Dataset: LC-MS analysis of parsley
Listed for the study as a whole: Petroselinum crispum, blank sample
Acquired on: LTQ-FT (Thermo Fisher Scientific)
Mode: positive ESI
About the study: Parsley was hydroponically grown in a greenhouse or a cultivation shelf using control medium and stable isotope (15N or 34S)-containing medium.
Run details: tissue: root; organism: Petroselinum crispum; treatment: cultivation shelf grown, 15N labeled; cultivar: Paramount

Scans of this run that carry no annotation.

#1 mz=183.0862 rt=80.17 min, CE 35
164.982 1000, 147.036 605, 129.007 91, 141.896 90, 68.945 36, 111.018 34, 99.064 33, 123.082 28

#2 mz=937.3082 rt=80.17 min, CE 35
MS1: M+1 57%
918.413 1000, 864.731 602, 740.404 439, 680.636 385, 627.361 355, 919.512 312, 725.497 294, 892.152 289, 585.756 283, 679.514 277, 731.681 277, 865.889 251, 920.241 247, 623.775 224, 773.397 220, 499.224 215, 863.444 204, 770.219 203

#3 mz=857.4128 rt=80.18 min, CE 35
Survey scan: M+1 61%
839.604 1000, 695.577 420, 838.771 361, 727.518 299, 709.470 220, 547.481 214, 781.822 83, 821.704 67, 780.975 56, 726.472 50, 797.905 28, 623.387 28, 591.591 27, 763.536 27, 774.376 24, 773.515 23, 677.581 23, 825.707 22

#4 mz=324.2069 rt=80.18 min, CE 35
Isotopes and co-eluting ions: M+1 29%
268.148 1000, 212.154 29

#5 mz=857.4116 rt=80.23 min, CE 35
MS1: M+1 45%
839.530 1000, 695.650 324, 727.293 261, 838.664 224, 547.535 147, 781.579 135, 709.064 63, 694.621 47, 825.551 43, 623.449 43, 709.757 38, 813.566 33, 505.477 24, 728.016 24

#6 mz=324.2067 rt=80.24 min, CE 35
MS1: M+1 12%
268.179 1000, 212.049 34

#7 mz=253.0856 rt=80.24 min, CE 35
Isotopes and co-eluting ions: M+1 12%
151.027 1000, 235.134 501, 225.235 315, 238.133 172, 207.228 103, 197.214 99, 211.190 94, 123.065 85, 195.014 83, 129.091 66, 94.936 61, 152.173 59, 174.979 56, 193.079 54, 178.991 49, 137.089 48, 217.172 46, 141.017 44

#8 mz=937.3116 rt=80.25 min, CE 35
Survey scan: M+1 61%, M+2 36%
892.629 1000, 807.257 954, 918.594 858, 866.343 490, 347.124 486, 799.518 486, 815.882 404, 703.272 389, 451.441 360, 771.679 349, 839.610 346, 908.823 305, 757.659 304, 910.106 292, 789.290 283, 919.579 278, 817.676 275, 633.708 255

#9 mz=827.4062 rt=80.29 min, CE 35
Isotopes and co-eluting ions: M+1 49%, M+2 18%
809.525 1000, 795.711 691, 808.711 429, 697.244 173, 791.659 167, 643.602 161, 371.202 108, 679.556 96, 453.546 91, 570.062 87, 613.530 80, 311.196 79, 715.541 79, 408.441 76, 625.506 72, 293.241 69, 591.731 66, 678.646 62

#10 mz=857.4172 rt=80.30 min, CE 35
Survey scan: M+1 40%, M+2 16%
839.543 1000, 838.667 369, 695.528 306, 727.403 273, 709.460 182, 547.521 167, 781.498 83, 677.330 33, 708.637 33, 533.529 30, 726.423 30, 691.684 23, 311.096 22, 763.422 21, 623.285 20

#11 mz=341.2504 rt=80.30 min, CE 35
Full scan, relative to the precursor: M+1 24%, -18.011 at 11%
323.336 1000, 247.310 51, 135.024 36, 121.082 27, 149.128 26, 161.112 24, 299.244 20

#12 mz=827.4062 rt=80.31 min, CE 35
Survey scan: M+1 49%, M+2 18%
809.360 1000, 810.559 380, 795.650 330, 791.407 230, 697.290 181, 796.582 130, 481.474 95, 661.444 91, 633.507 83, 343.409 80, 733.562 73, 679.583 71, 647.320 67, 590.818 66, 499.438 62, 643.495 61, 549.509 61, 277.041 60
